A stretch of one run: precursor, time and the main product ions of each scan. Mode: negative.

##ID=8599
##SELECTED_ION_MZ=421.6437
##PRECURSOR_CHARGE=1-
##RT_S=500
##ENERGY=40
  Ion m/z intensity
-------------------
  303.158        11
  283.154        10
  273.092        11
  254.220        20
  254.192        10
  253.217        97
  225.185        81
  196.038        11
  152.995       100
  148.956        14
   96.968        12
   80.964        11
   78.958        75

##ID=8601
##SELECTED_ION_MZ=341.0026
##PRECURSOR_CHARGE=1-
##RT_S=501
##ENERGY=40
  Ion m/z intensity
-------------------
  300.991        41
  290.983        45
  280.982        33
  252.991        47
  236.994        55
  223.208        32
  216.989       100
  198.765        33
  181.958        29
  180.081        27
  136.941        36
   91.896        33
   50.993        31

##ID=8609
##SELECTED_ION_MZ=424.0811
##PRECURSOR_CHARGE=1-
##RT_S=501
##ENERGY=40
  Ion m/z intensity
-------------------
  228.205         3
  227.201       100
  214.047         2
   78.958         3

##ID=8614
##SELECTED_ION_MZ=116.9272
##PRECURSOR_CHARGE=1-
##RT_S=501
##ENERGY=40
  Ion m/z intensity
-------------------
  116.928       100
  100.925         3
   99.925        18

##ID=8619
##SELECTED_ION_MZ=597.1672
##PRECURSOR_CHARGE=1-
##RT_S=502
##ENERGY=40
  Ion m/z intensity
-------------------
  461.192        33
  393.205        54
  283.844         9
  225.186        85
  218.209       100
  195.060         9
  152.995        14
  120.011         9
  112.984        15
  110.089         9
  108.008         8
  105.011         9
   78.958        17

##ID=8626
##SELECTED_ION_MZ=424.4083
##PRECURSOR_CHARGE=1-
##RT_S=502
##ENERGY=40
  Ion m/z intensity
-------------------
  228.204         6
  227.201       100
   78.958         4

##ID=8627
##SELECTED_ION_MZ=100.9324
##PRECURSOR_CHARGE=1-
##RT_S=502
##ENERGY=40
  Ion m/z intensity
-------------------
  100.932       100
   98.118         1
   86.000         5
   68.997         1
   57.033         1
   52.045         1

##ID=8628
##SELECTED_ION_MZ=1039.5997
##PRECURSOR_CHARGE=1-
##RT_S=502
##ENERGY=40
  Ion m/z intensity
-------------------
 1008.580         4
 1007.576        45
  957.757         3
  611.862         3
  560.942         4
  501.070         4
  416.077         4
  268.236         6
  267.232        54
  262.064         4
  220.896        16
  168.805         3
  152.995        90
  150.979         4
   96.968         8
   78.958       100

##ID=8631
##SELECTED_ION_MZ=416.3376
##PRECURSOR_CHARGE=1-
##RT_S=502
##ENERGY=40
  Ion m/z intensity
-------------------
  219.782       100
  210.901        13
  150.428        14
   81.477        13
   78.245        13
   71.609        12
   62.025        13
   55.362        13

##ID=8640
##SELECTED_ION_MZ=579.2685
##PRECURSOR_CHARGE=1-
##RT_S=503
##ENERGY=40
  Ion m/z intensity
-------------------
  579.270         6
  573.369         2
  381.204        33
  363.428         2
  238.931         3
  227.201         4
  217.953        12
  217.926        11
  201.246         2
  171.005         5
  152.995       100
  130.944         2
  112.984         6
  102.955         8
   96.968         7
   78.958        39

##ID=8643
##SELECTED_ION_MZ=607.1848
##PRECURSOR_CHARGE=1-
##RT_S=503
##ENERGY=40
  Ion m/z intensity
-------------------
  351.988        66
  334.908        10
  326.011        16
  307.999       100
  249.954        10
  233.962        21
  224.790        10
  152.995        11
  147.155        10
  130.943        24
   81.989         9
   78.958        76
   51.988        11

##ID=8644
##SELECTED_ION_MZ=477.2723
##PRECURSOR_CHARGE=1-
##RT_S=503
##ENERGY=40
  Ion m/z intensity
-------------------
  477.274        44
  289.821         8
  250.955         8
  244.041         8
  227.201       100
  187.061         8
  150.956         8
   91.980         8
   79.103         8
   78.958        24

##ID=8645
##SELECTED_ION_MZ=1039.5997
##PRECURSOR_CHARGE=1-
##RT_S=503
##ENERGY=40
  Ion m/z intensity
-------------------
 1039.613        11
 1008.585         7
 1007.576        51
  268.239         4
  267.232        64
  224.834         6
  152.995       100
   96.969        10
   78.958        95

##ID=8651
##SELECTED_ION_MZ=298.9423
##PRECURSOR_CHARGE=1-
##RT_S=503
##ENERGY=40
  Ion m/z intensity
-------------------
  298.943       100
  278.986        14
  267.810         3
  267.233         9
  258.999         5
  238.994         7
  220.139         6
  220.113        13
  187.942         5
  182.988         3
  152.995        11
  116.995         5
   98.955        11
   90.945         4
   82.959         3
   79.956        23
   78.958         5

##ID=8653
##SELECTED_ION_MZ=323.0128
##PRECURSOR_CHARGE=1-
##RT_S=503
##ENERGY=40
  Ion m/z intensity
-------------------
  302.987        14
  282.998        11
  218.030       100
  198.998        12
  178.992        12

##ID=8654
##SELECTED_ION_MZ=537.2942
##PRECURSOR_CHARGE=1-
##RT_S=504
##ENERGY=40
  Ion m/z intensity
-------------------
  537.292        86
  520.264        16
  227.202        95
  152.995       100
  112.984        23
  106.977        12
   78.958        78
   63.076        15

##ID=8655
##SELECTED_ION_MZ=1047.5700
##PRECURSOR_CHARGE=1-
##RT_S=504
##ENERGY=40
  Ion m/z intensity
-------------------
 1047.569        53
  703.714         5
  560.301        10
  298.165         4
  279.979         4
  267.233        68
  219.097        30
  152.995       100
  140.010         4
   96.968         5
   78.958        74
   75.035         4

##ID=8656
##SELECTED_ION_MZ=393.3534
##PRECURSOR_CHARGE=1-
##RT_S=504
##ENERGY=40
  Ion m/z intensity
-------------------
  226.188         5
  225.186       100
  185.021         3
  167.010         9
  110.984         7
   78.958        10

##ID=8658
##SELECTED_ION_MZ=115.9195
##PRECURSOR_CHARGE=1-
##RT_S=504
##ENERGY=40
  Ion m/z intensity
-------------------
  115.920       100
  100.925         1
   99.925        32

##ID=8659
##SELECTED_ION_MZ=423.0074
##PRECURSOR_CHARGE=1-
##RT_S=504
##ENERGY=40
  Ion m/z intensity
-------------------
  227.201       100
  225.185         6
  196.038         5
  152.995         2
  140.010         4
   78.958        10

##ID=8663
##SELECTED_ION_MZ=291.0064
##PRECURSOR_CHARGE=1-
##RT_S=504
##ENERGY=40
  Ion m/z intensity
-------------------
  271.003        64
  250.994        51
  240.988        37
  227.011        47
  207.005        50
  204.989        85
  186.998       100
  167.207        33
  166.991        79
  162.910        40
  112.984        99
   86.985        44

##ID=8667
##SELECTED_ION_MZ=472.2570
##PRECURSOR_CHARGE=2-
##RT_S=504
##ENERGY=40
  Ion m/z intensity
-------------------
  646.243        24
  606.820        24
  472.262        34
  405.430        26
  227.201       100
  224.842        27
  224.820        33
  218.449        22
  218.408        72
  218.362        20
  203.265        22
  152.995        30
   90.285        24

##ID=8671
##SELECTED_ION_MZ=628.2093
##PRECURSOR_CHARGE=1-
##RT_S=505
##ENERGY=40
  Ion m/z intensity
-------------------
  492.230        26
  424.246        59
  227.201       100
  196.038        11
  112.985        13
   78.958        15

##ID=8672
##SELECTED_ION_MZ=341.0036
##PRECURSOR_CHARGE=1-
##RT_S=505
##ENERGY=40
  Ion m/z intensity
-------------------
  320.997        25
  300.991        28
  280.985        19
  236.996        26
  218.815       100
  218.790        87
  216.989        40
  171.038        20
  114.109        19

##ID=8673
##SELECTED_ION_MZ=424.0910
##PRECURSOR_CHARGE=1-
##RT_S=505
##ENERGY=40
  Ion m/z intensity
-------------------
  228.205         3
  227.202       100
  196.037         7
  140.011         4
   78.958        11

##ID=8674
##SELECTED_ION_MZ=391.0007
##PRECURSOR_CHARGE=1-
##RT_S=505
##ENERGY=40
  Ion m/z intensity
-------------------
  350.984        66
  330.983        54
  302.985       100
  286.988        60
  266.985        93
  251.003        52

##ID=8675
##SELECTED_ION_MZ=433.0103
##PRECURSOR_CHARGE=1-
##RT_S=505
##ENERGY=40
  Ion m/z intensity
-------------------
  268.983       100
   80.971        81
   52.927        84

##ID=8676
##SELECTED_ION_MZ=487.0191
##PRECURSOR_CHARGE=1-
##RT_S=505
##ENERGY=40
  Ion m/z intensity
-------------------
  256.614        25
  220.025        44
  219.999       100
  136.531        23
  131.647        18
   98.002        21
   97.657        20
   60.503        19
   53.306        19

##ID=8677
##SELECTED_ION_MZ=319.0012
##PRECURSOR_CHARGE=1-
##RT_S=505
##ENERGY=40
  Ion m/z intensity
-------------------
  298.993        60
  278.988        96
  202.993        40
  159.804        30
  114.989        92
  112.985       100
  109.954        31

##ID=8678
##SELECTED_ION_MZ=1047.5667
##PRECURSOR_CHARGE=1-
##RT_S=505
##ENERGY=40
  Ion m/z intensity
-------------------
 1047.575        38
  798.500         5
  602.924         4
  560.300         9
  421.232         4
  343.872         4
  291.746         4
  267.233        65
  224.833         6
  196.037         5
  152.995       100
   78.958        58

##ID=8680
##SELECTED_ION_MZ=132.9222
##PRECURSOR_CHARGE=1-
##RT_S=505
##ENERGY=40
  Ion m/z intensity
-------------------
  132.922        11
  117.917         6
  116.919        10
  115.920       100
  100.932         4

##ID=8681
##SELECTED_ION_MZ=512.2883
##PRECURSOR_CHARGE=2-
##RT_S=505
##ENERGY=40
  Ion m/z intensity
-------------------
  757.346        10
  603.342         5
  512.288        49
  387.173         2
  378.169         3
  268.236         7
  267.233       100
  223.581         3
  196.037         3
  152.995        38
   78.958        15

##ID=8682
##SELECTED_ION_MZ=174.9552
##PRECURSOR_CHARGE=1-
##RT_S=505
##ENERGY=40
  Ion m/z intensity
-------------------
  174.955        14
  160.976         6
  146.960       100
  118.965        35

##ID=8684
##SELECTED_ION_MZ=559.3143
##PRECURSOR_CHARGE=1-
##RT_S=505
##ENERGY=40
  Ion m/z intensity
-------------------
  559.314        23
  492.234         6
  424.247        30
  238.842         3
  227.201       100
  225.751         3
  218.065        32
  196.037         6
  152.995        12
  152.129         3
  140.009         3
   78.958        16

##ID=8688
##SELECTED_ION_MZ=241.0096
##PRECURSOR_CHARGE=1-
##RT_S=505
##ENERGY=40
  Ion m/z intensity
-------------------
  241.013        20
  225.023        25
  221.004        24
  220.983        38
  200.997        21
  154.992        45
  110.974        29
  104.953       100

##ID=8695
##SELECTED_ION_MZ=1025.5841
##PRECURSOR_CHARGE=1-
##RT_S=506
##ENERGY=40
  Ion m/z intensity
-------------------
 1025.586        35
  603.338         4
  561.302         3
  560.299        30
  421.235         4
  268.235         2
  267.233        53
  218.021         2
  196.037         2
  171.005         2
  152.995       100
  140.010         2
   96.968         7
   78.958        78

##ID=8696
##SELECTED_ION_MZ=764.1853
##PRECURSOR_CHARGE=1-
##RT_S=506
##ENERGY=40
  Ion m/z intensity
-------------------
  492.235        33
  424.245        30
  328.278         8
  227.201       100
  217.948        54
  217.921        21
  196.038        16
  180.973         6
  152.995         9
  114.891         6
  112.984        49
  109.844         6
   78.958        14

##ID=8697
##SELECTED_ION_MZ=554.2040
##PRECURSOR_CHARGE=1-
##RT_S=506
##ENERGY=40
  Ion m/z intensity
-------------------
  508.200        12
  424.247         9
  381.205        29
  347.130         6
  298.001         7
  279.991         3
  267.233         6
  238.107         2
  227.201        18
  218.833        14
  218.807         5
  196.037        12
  172.060         2
  164.926         6
  152.995       100
  140.010         3
  136.931         2
  129.018        17
   96.968         5
   85.028         5
   84.991         2
   78.958        62

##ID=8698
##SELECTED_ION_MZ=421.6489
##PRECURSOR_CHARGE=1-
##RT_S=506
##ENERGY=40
  Ion m/z intensity
-------------------
  317.958         8
  288.838         8
  254.221        16
  253.217       100
  225.185        44
  218.829        15
  218.803        66
  218.783        12
  191.927         9
  177.840         7
  152.995        69
  139.845         7
  109.078         8
   78.958        63

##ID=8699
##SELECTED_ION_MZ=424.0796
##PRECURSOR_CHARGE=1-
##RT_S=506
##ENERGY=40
  Ion m/z intensity
-------------------
  228.205         3
  227.202       100
  196.037         8
  140.011         4
   78.958        12

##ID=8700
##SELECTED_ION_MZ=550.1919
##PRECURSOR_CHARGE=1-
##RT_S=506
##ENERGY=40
  Ion m/z intensity
-------------------
  550.186        24
  491.467        16
  482.205        57
  424.244        26
  389.911        14
  376.668        13
  227.201       100
  224.831        18
  217.971        37
  217.926        39
  196.895        13
  152.995        78
   78.958        70
   64.057        10
   57.073        11
   55.970        11
   51.036        13

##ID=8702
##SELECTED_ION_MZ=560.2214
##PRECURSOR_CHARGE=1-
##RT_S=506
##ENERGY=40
  Ion m/z intensity
-------------------
  492.232        20
  424.247        58
  228.205         4
  227.201       100
  217.785         8
  196.037        11
  152.995         2
  140.010         5
  112.984         4
   78.958        15

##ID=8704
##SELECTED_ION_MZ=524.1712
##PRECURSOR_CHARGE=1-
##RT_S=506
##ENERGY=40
  Ion m/z intensity
-------------------
  524.172        77
  506.160         7
  488.152        16
  464.127         4
  447.125         5
  383.154         4
  381.204         7
  235.917         6
  227.201        31
  205.931         4
  196.894        26
  180.900        10
  179.891        17
  178.884        19
  152.995        68
  150.980         5
  141.959        16
  116.927         4
  115.920        13
  114.948         8
   99.925        12
   78.958       100

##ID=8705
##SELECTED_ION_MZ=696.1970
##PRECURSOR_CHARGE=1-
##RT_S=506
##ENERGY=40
  Ion m/z intensity
-------------------
  492.234        38
  424.247        35
  409.855         3
  378.939         3
  333.180         3
  264.025         3
  228.203         4
  227.201       100
  221.257         4
  196.037        19
  180.971         2
  171.096         2
  140.011         5
  112.984        35
   78.958        14
   77.944         2
   75.943         2
   73.072         2
   57.025         2

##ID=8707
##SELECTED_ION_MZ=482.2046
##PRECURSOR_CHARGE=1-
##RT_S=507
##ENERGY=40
  Ion m/z intensity
-------------------
  482.203        27
  425.251         2
  424.247        43
  383.106         2
  381.204         5
  228.205         5
  227.201       100
  218.832         3
  218.811         8
  218.789         6
  218.761         3
  196.037         7
  152.995        15
  140.011         4
   78.958        24

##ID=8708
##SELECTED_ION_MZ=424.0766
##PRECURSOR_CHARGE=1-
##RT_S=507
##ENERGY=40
  Ion m/z intensity
-------------------
  228.205         3
  227.201       100
  196.037         8
  140.011         4
   78.958        13

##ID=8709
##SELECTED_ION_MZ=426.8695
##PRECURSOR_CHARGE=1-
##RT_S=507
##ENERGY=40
  Ion m/z intensity
-------------------
  230.210         5
  229.207       100
  228.205        71
  227.201        77
  217.822         4
  198.042         6
  197.041         5
  196.037         8
  142.014         2
  140.011         7
   80.962         6
   78.958        27

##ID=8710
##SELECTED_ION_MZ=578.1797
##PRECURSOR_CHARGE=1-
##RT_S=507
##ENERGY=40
  Ion m/z intensity
-------------------
  456.929         4
  381.204        11
  288.047         5
  285.875         4
  282.030         4
  231.009         4
  227.200         5
  217.801        50
  217.779         6
  212.148         5
  165.958         4
  152.995        52
  135.844         3
  130.943        66
  124.921         4
  115.919       100
  100.932        25
   78.958        21

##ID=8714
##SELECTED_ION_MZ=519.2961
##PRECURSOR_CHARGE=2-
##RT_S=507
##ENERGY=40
  Ion m/z intensity
-------------------
  771.365        10
  617.366         4
  528.859         2
  451.265        77
  450.267         3
  385.178         4
  332.994         2
  303.442         3
  281.248         6
  268.236         6
  267.233        85
  254.251         5
  254.220       100
  253.217        49
  227.203         2
  219.093        18
  214.046         3
  177.013         2
  152.995        35
  152.370         2
  134.046         5
   78.958        24

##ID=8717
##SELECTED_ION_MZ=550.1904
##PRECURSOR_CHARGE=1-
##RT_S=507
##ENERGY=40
  Ion m/z intensity
-------------------
  550.190        35
  514.163         9
  482.204        60
  424.249        16
  253.217        20
  227.201       100
  196.894        14
  196.037         9
  180.898         9
  178.884        11
  152.995        76
  142.041         8
  102.956        14
   99.925         9
   78.958        69
   76.111         8
   61.886         8
   55.035         6

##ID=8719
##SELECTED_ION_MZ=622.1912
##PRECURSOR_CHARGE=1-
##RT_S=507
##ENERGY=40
  Ion m/z intensity
-------------------
  508.199       100
  411.712        15
  410.923        15
  347.131        27
  329.380        19
  325.995        16
  258.944        14
  248.861        14
  236.947        15
  225.028        13
  218.822        23
  218.801        80
  218.777        53
  196.037        52
  164.926        23
  152.996        35
   90.099        13
   90.092        12
   78.958        70

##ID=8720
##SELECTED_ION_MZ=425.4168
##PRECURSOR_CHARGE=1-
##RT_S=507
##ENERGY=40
  Ion m/z intensity
-------------------
  229.208         3
  228.205       100
  227.201        42
  197.041         4
  196.037         9
  140.011         5
   78.958        17

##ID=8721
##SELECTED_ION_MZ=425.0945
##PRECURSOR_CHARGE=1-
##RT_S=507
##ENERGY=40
  Ion m/z intensity
-------------------
  228.205        59
  227.202       100
  214.048         2
  196.037        11
  140.011         6
   78.958        18

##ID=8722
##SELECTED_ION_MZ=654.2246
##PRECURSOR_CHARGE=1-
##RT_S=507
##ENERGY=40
  Ion m/z intensity
-------------------
  555.184         8
  518.251        20
  450.261        40
  295.018         8
  253.217       100
  224.825         9
  158.145         7
  144.966         7
  112.984         8
   78.958        11

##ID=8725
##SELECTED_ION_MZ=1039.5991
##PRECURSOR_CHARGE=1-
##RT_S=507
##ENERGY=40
  Ion m/z intensity
-------------------
 1008.603         4
 1007.578        42
  732.629         4
  476.236         3
  281.251         4
  268.235         5
  267.233        50
  166.112         3
  152.995        91
   96.969        11
   78.958       100

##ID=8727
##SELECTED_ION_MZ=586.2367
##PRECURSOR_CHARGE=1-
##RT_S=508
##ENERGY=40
  Ion m/z intensity
-------------------
  518.250        13
  450.262        55
  424.248         6
  254.221         3
  253.217       100
  253.195         2
  227.201        23
  218.125        37
  214.048         4
  196.037         4
  152.995         9
  128.936         3
   78.958        13
   59.993         3

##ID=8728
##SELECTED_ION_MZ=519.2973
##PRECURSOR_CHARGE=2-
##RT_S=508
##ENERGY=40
  Ion m/z intensity
-------------------
 1028.035         2
  771.365         8
  762.542         2
  581.964         2
  499.017         2
  451.265        80
  450.265         3
  385.176         3
  303.442         2
  281.249         4
  268.237         5
  267.233        59
  254.221       100
  253.217        48
  227.202         4
  218.275         8
  218.248        11
  214.048         3
  152.995        24
  140.010         3
  134.046         2
   78.958        17

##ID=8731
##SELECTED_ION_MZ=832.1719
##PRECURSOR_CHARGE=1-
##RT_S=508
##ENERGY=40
  Ion m/z intensity
-------------------
  492.235        35
  424.248        26
  248.960        12
  227.202       100
  224.846        16
  224.823        20
  196.037        20
  140.965        11
  112.984        63
   78.958        12

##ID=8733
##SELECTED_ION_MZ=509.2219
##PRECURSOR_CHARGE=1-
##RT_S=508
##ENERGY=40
  Ion m/z intensity
-------------------
  509.216        36
  424.247        34
  271.990         5
  254.223         9
  238.202         4
  227.201       100
  196.038        14
  152.995        14
   78.958        46
   73.971         5
   61.987        46

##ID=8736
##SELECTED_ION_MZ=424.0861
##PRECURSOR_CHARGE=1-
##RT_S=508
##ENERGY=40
  Ion m/z intensity
-------------------
  228.204         4
  227.201       100
  196.037         9
  140.011         4
   78.958        11

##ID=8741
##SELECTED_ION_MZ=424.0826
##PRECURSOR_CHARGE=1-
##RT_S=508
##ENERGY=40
  Ion m/z intensity
-------------------
  227.202       100
  196.037         8
  140.011         4
   78.958        14

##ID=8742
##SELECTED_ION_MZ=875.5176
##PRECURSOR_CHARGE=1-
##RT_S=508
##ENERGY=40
  Ion m/z intensity
-------------------
  451.264         2
  450.262        56
  425.250         3
  424.247        49
  254.221         3
  253.217       100
  228.204         2
  227.201        62
  214.048         3
  196.037         6
  152.994         2
  140.011         5
   78.958        12

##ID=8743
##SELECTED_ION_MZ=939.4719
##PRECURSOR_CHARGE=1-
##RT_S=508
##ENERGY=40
  Ion m/z intensity
-------------------
  871.485         7
  492.233        10
  425.252         2
  424.247        61
  228.205         3
  227.201       100
  214.048         3
  196.038        10
  140.011         6
   78.958        16

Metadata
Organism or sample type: Edwardsiella tarda
MS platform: Agilent 6470A
Strain: ATCC 15947
Material: Bacterial cells
Time: 5 h
Medium: M9 minimal medium
Treatment: exogenous L-arginine
Run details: sample source: Wild-type
Title: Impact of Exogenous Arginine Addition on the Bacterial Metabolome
